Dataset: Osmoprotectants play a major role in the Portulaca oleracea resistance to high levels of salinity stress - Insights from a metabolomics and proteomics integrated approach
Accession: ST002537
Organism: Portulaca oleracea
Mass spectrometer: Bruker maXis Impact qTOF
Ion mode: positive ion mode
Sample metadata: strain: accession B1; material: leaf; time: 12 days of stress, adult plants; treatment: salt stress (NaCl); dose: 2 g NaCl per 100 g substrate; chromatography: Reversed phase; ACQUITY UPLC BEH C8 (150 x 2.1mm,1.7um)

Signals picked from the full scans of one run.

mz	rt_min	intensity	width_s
692.4	11.26	1.8e3	3
425.2	11.27	2.8e3	5
357.1	11.27	1.5e3	4
96.5	11.27	2.3e3	31
284.1	11.28	1.9e3	5
177.0	11.28	1.7e3	2
249.1	11.28	1.6e3	2
105.0	11.33	1.9e3	3
119.1	11.34	1.6e3	18
114.0	11.37	1.9e3	9
173.2	11.39	2.6e3	6
119.1	11.41	1.5e3	3
98.0	11.41	1.4e3	3
149.0	11.43	1.5e3	13
96.5	11.44	1.8e3	18
105.0	11.45	2.0e3	23
322.2	11.48	2.3e3	4
103.1	11.50	1.5e3	10
119.1	11.54	1.7e3	9
106.0	11.56	1.4e3	2
160.0	11.60	2.2e3	8
266.2	11.62	1.8e3	3
708.4	11.62	2.2e3	4
149.0	11.68	1.5e3	6
106.0	11.74	1.5e3	7
236.0	11.74	1.2e3	5
103.1	11.75	1.6e3	11
225.1	11.78	1.6e3	5
149.0	11.80	1.2e3	3
119.1	11.82	1.5e3	7
105.0	11.84	2.0e3	23
159.0	11.94	1.4e3	3
218.0	11.95	1.7e3	6
225.1	11.96	1.3e3	5
724.4	11.97	1.7e3	4
690.4	11.97	1.3e3	4
119.1	11.99	1.3e3	6
96.5	12.00	2.0e3	19
109.5	12.04	1.2e3	5
201.0	12.06	1.2e3	5
103.1	12.07	1.9e3	16
96.5	12.13	2.0e3	6
149.0	12.17	1.5e3	3
132.0	12.17	1.4e3	3
103.1	12.18	1.7e3	5
218.0	12.19	2.0e3	14
142.0	12.19	2.8e3	137
203.0	12.19	2.6e3	92
119.1	12.20	1.4e3	3
109.5	12.23	1.7e3	4
186.0	12.28	2.8e3	34
706.4	12.30	1.8e3	3
132.0	12.30	1.9e3	5
194.1	12.35	2.9e3	70
225.1	12.39	1.4e3	9
102.1	12.39	1.3e3	4
109.5	12.39	1.6e3	4
103.1	12.39	1.5e3	8
218.0	12.42	1.6e3	6
119.1	12.43	1.6e3	14
132.0	12.44	1.5e3	8
100.5	12.45	1.4e3	3
149.0	12.46	2.5e3	15
109.5	12.52	1.6e3	6
132.0	12.55	1.3e3	5
343.3	12.56	2.1e3	5
240.2	12.57	2.0e3	4
103.1	12.58	1.5e3	9
175.1	12.59	2.7e3	11
160.0	12.65	2.3e3	101
218.0	12.67	1.4e3	8
96.5	12.68	2.2e3	77
132.0	12.68	1.7e3	5
100.5	12.73	1.6e3	6
218.0	12.76	1.8e3	3
149.0	12.88	1.8e3	5
225.1	12.88	1.7e3	21
119.1	12.89	1.5e3	3
159.0	12.89	1.1e3	2
254.2	12.90	2.5e3	5
107.0	12.91	1.5e3	2
132.0	12.93	1.4e3	4
105.0	12.94	2.3e3	48
225.1	12.96	1.5e3	6
103.1	12.96	1.5e3	5
102.1	12.97	1.5e3	8
149.0	12.99	1.4e3	13
114.0	13.03	2.3e3	141
102.1	13.05	1.6e3	7
133.1	13.06	1.6e3	2
105.0	13.10	2.0e3	4
119.1	13.10	1.7e3	10
203.0	13.11	1.7e3	7
225.1	13.11	1.4e3	7
102.1	13.19	1.9e3	7
226.2	13.21	1.6e3	4
132.0	13.21	1.5e3	14
323.1	13.24	2.2e3	3
394.1	13.24	2.1e3	3
345.1	13.25	2.6e3	4
